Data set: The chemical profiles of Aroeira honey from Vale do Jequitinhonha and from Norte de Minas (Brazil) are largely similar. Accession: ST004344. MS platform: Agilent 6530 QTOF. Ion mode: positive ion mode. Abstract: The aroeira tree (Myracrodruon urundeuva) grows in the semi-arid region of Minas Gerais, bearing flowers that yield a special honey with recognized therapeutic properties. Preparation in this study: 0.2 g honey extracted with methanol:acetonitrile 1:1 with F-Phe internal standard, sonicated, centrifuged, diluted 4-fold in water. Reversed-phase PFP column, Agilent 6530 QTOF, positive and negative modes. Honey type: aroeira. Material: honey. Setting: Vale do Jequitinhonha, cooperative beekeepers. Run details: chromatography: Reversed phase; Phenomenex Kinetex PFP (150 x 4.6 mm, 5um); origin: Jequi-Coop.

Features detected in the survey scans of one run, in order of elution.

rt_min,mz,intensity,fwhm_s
2.12,172.873,2.0e3,4
2.12,103.944,1.2e3,6
2.12,429.242,1.1e3,6
2.12,100.956,2.0e3,12
2.12,244.942,1.7e3,75
2.14,121.029,1.8e3,12
2.14,134.893,1.3e3,8
2.14,179.070,1.2e3,7
2.15,128.951,3.0e3,6
2.15,381.143,2.3e3,6
2.15,152.981,1.4e3,6
2.16,274.141,2.9e3,5
2.16,241.945,1.8e3,19
2.16,137.964,1.3e3,8
2.16,256.131,1.2e3,5
2.17,203.053,2.3e3,6
2.17,100.932,1.9e3,12
2.17,122.967,1.6e3,5
2.17,273.184,1.2e3,7
2.18,131.930,4.4e3,7
2.18,140.957,2.1e3,4
2.18,127.038,1.6e3,6
2.18,112.956,1.5e3,6
2.18,118.087,1.4e3,5
2.19,138.963,3.2e3,6
2.19,111.045,1.2e3,15
2.21,399.189,2.2e3,3
2.21,288.157,1.2e3,6
2.22,579.364,1.1e3,6
2.23,317.115,4.3e3,7
2.23,264.845,4.3e3,3
2.23,336.844,3.8e3,3
2.23,266.842,2.5e3,3
2.23,276.872,1.6e3,3
2.23,432.766,1.3e3,3
2.23,431.242,1.3e3,7
2.23,518.727,1.1e3,2
2.24,124.923,3.3e3,3
2.24,282.817,3.3e3,3
2.24,208.882,2.2e3,3
2.24,526.756,2.1e3,2
2.24,458.769,2.0e3,2
2.24,442.794,1.8e3,3
2.24,542.731,1.5e3,2
2.24,516.725,1.3e3,2
2.24,369.277,1.2e3,6
2.25,212.851,3.4e3,4
2.25,457.272,2.7e3,6
2.25,270.790,1.2e3,3
2.26,430.242,3.2e3,7
2.27,231.989,1.1e3,3
2.28,202.068,3.0e3,2
2.28,126.055,1.1e3,5
2.28,144.066,3.4e3,5
2.28,356.085,2.9e3,3
2.28,246.096,2.1e3,3
2.28,315.059,1.3e3,3
2.29,288.108,4.1e3,4
2.29,480.182,3.8e3,10
2.29,100.932,1.7e3,8
2.29,175.118,1.4e3,3
2.30,156.077,5.4e3,5
2.30,340.113,2.2e3,4
2.30,114.055,1.9e3,5
2.30,349.162,1.3e3,3
2.30,186.076,1.1e3,3
2.31,224.113,4.9e3,3
2.31,256.130,4.2e3,6
2.31,190.099,3.7e3,4
2.31,294.118,2.6e3,5
2.31,236.112,2.6e3,7
2.31,368.156,1.6e3,7
2.31,254.116,1.5e3,5
2.31,276.111,1.3e3,4
2.32,922.009,4.9e3,7
2.32,312.131,4.1e3,3
2.32,121.051,3.9e3,5
2.32,220.111,2.3e3,6
2.32,138.964,2.3e3,6
2.32,413.267,2.3e3,8
2.32,386.166,1.9e3,4
2.32,124.086,1.8e3,5
2.32,113.964,1.6e3,7
2.32,391.286,1.4e3,7
2.32,122.969,1.2e3,6
2.33,116.976,4.2e3,7
2.33,131.930,3.2e3,6
2.33,232.134,2.1e3,60
2.33,166.959,1.3e3,6
2.33,122.058,1.3e3,5
2.33,200.093,1.2e3,5
2.34,146.081,4.3e3,4
2.34,125.034,4.2e3,7
2.34,128.951,2.7e3,8
2.34,120.954,1.9e3,5
2.34,112.956,1.2e3,7
2.34,136.931,3.5e3,6
2.34,118.919,2.8e3,6
2.34,116.071,1.7e3,9
2.34,302.142,1.6e3,3
2.34,152.071,1.5e3,6
2.34,923.012,1.2e3,9
2.35,118.086,2.1e3,7
2.35,100.955,1.4e3,2
2.35,104.009,1.3e3,6
2.35,390.187,1.2e3,4
2.36,265.023,4.5e3,4
2.36,247.129,3.5e3,4
2.37,265.140,5.0e3,4
2.37,249.045,2.3e3,3
2.37,239.018,1.8e3,2
2.37,280.996,1.5e3,3
2.38,198.124,4.9e3,4
2.38,348.128,4.1e3,5
2.38,497.057,2.5e3,4
2.38,229.118,2.5e3,2
2.38,314.134,2.4e3,3
2.38,279.040,2.3e3,3
2.38,388.122,2.1e3,3
2.38,316.995,1.8e3,3
2.38,189.018,1.8e3,3
2.38,130.992,1.7e3,3
2.38,404.095,1.6e3,3
2.38,144.981,1.6e3,2
2.39,272.964,5.1e3,2
2.39,241.081,4.9e3,3
2.39,451.030,4.4e3,4
2.39,126.948,3.7e3,3
2.39,428.177,3.3e3,3
2.39,508.162,3.2e3,3
2.39,252.143,3.1e3,3
2.39,218.103,2.6e3,6
2.39,169.009,2.2e3,5
2.39,126.971,2.2e3,2
2.39,453.029,2.2e3,4
2.39,458.186,2.1e3,4
2.39,332.967,2.0e3,3
2.39,178.096,1.7e3,2
2.39,333.153,1.7e3,4
2.39,368.152,1.6e3,5
2.39,338.146,1.6e3,5
2.39,330.119,1.4e3,3
2.39,412.181,1.4e3,4
2.39,350.142,1.2e3,3
2.39,160.097,1.1e3,4
2.39,114.997,1.1e3,3
2.39,252.107,5.1e3,3
2.39,234.990,5.1e3,3
2.39,157.008,5.0e3,3
2.39,247.039,4.8e3,4
2.39,290.124,4.5e3,5
2.39,102.056,4.2e3,5
2.39,325.072,4.2e3,3
2.39,155.023,4.1e3,6
2.39,265.051,4.0e3,3
2.39,216.979,3.9e3,7
2.39,307.060,3.7e3,3
2.39,220.117,3.6e3,4
2.39,187.019,3.6e3,4
2.39,319.134,3.6e3,4
2.39,202.107,3.5e3,3
2.39,114.055,3.3e3,4
2.39,174.076,2.8e3,3
2.39,229.029,2.6e3,3
2.39,154.087,2.5e3,3
2.39,440.176,2.4e3,3
2.39,428.209,2.3e3,2
2.39,205.030,2.1e3,4
2.39,172.975,1.9e3,3
2.39,202.072,1.9e3,4
2.39,414.158,1.7e3,5
2.39,488.194,1.7e3,4
2.39,405.051,1.7e3,4
2.39,426.160,1.5e3,16
2.39,410.166,1.5e3,4
2.39,129.014,1.3e3,4
2.39,399.087,1.3e3,4
2.39,136.991,1.2e3,4
2.39,140.072,1.2e3,5
2.39,168.065,1.1e3,6
2.39,242.104,1.1e3,8
2.40,161.028,4.4e3,3
2.40,219.048,4.0e3,3
2.40,102.055,3.5e3,4
2.40,263.071,3.1e3,3
2.40,449.001,2.5e3,3
2.40,156.072,2.3e3,4
2.40,245.052,2.2e3,7
2.40,259.039,2.1e3,3
2.40,172.060,1.8e3,4
2.40,363.174,1.8e3,3
2.40,153.034,1.7e3,4
2.40,396.150,1.6e3,5
2.40,272.116,1.3e3,7
2.41,259.092,5.4e3,5
2.41,709.199,5.3e3,2
2.41,542.156,4.6e3,2
2.41,204.087,4.4e3,14
2.41,547.144,3.7e3,3
2.41,759.162,3.6e3,2
